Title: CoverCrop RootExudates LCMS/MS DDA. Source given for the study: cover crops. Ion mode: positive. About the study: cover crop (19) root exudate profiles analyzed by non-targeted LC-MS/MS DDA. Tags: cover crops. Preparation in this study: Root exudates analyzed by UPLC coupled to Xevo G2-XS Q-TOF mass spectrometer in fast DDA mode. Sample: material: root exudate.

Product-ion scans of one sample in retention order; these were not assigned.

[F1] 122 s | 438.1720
420.1878 68
402.1912 13
277.1530 20
276.1496 20
276.1391 35
259.1344 20
258.1373 100
244.1536 65
226.1402 16
97.0321 14

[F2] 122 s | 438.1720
277.1480 16
276.1548 16
276.1442 79
262.1691 25
258.1360 93
244.1699 17
244.1547 100
240.1236 15
226.1497 34
158.0455 33

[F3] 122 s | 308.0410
290.0634 18
244.0572 100
186.0660 21
171.0559 14
149.1050 15
147.0435 20
144.0468 33
127.0036 18
126.9951 28
101.0164 14

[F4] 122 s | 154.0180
136.0930 8
109.0462 6
108.0520 22
108.0444 100
93.0271 11
93.0188 10
72.9397 6
51.0271 4

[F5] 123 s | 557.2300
540.1621 8
540.0819 6
407.2260 5
407.2025 17
406.2341 27
406.2098 100
367.0936 12
306.0178 5
244.1479 6
217.1152 5

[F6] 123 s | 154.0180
109.0504 10
108.0450 100
93.0277 9
93.0233 27
93.0165 13
92.0538 8
79.0616 4
78.0299 6
72.9405 28

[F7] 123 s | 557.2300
491.1358 6
426.9837 7
407.2070 12
406.2049 100
342.0670 6
305.1230 6
262.1612 19
213.0259 7
208.0117 10
144.0662 8

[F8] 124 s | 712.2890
565.3003 33
551.1579 40
550.2493 65
502.1696 52
452.2216 100
406.2170 36
406.2008 44
388.1328 36
142.1329 38
127.0416 38

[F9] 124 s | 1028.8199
1009.1130 51
938.7727 60
924.7291 91
875.7396 75
785.7174 53
713.1996 67
641.1966 46
613.2296 49
307.0914 100
253.0686 44

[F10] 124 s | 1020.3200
930.2801 85
868.7527 67
851.2482 56
787.2336 50
778.2211 75
777.7197 83
777.2263 100
642.1605 58
561.6748 48
516.8406 71

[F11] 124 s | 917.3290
917.3287 100
756.2864 11
755.2750 52
449.1814 15
449.1667 18
433.1489 9
307.0987 10
289.0872 10
287.1279 24
287.1121 10

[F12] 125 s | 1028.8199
941.2849 100
876.2604 55
875.7646 42
785.2204 32
632.1653 44
613.2086 24
542.1710 22
323.1034 24
223.0663 51
145.0537 27

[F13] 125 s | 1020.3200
1020.3203 100
948.1514 7
930.7866 11
795.1562 8
759.2039 6
625.2633 7
582.9781 19
575.4011 6
329.0765 6
231.0896 7

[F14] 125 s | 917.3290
917.3325 100
756.2791 51
755.2766 32
755.2526 25
487.4282 11
449.1716 15
307.1021 32
287.1185 32
283.0798 12
271.0814 17

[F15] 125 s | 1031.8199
1031.8063 100
1025.8177 5
1024.2454 9
1014.3683 5
837.2344 4
825.1252 6
743.5356 5
741.9221 9
674.1853 10
343.0101 5

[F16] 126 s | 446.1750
323.0786 7
306.0879 6
305.0882 100
285.1824 7
275.0741 25
247.0822 8
209.0992 9
201.1095 6
188.0688 9
160.0564 9

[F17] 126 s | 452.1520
434.1733 29
434.1587 21
416.1528 29
276.1453 100
258.1330 79
240.1260 28
178.1311 14
178.1213 40
158.0445 21
96.0447 14

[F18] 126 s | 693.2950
693.3035 100
593.9660 3
559.0739 3
434.0504 4
401.0936 5
332.2556 4
287.1328 4
269.1093 3
263.0642 4
208.1376 3

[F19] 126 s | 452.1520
434.1616 33
416.1560 28
276.1550 26
276.1434 80
258.1333 100
244.1571 13
240.1247 41
178.1241 75
158.0455 15
96.0447 14

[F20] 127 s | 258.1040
240.1196 8
195.0753 5
178.1263 12
158.0536 7
140.0343 5
128.0594 7
107.0869 6
96.0511 25
96.0441 100
69.0342 11

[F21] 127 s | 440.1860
423.2088 19
422.2035 49
404.1916 12
278.1667 4
261.1557 11
260.1496 100
242.1379 59
112.1146 7

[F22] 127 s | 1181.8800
1164.2637 71
1161.0258 48
1141.4077 62
1075.7424 79
923.2580 52
835.1982 50
632.1707 88
613.2205 100
307.1072 94
139.9210 67

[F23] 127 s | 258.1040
240.1261 7
178.1222 12
158.0455 10
97.0484 5
97.0294 9
96.0451 100
69.0325 5

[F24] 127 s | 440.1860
423.2192 4
423.2042 7
422.2023 43
404.1918 12
261.1515 8
260.1503 100
242.1391 50
112.1106 6

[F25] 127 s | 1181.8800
1181.8778 100
940.2411 35
861.1583 43
835.2675 28
738.5732 39
651.1546 49
613.2017 29
596.1925 33
595.6978 75
247.0833 38

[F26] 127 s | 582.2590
574.6851 35
566.2611 33
565.2701 49
564.2601 100
402.2160 38
226.1444 46
208.1350 45
178.1266 31
159.0717 29
111.0564 26

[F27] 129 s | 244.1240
226.1450 18
178.1238 6
162.0770 6
144.0653 24
127.0382 7
115.0387 9
97.0287 19
96.0447 100
85.0285 6
83.0855 7

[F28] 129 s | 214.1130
132.0664 82
114.0593 74
114.0521 71
98.1069 12
86.0600 17
85.0305 100
83.0903 12
83.0852 56
72.0452 77
55.0546 23

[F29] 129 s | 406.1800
245.1579 10
244.1541 100
226.1446 5
162.0772 8
144.0661 11

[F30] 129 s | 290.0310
244.0561 64
217.0547 11
203.0298 22
186.0659 16
171.0592 32
145.0518 17
144.0461 100
128.0609 14
126.9934 11
116.0471 11
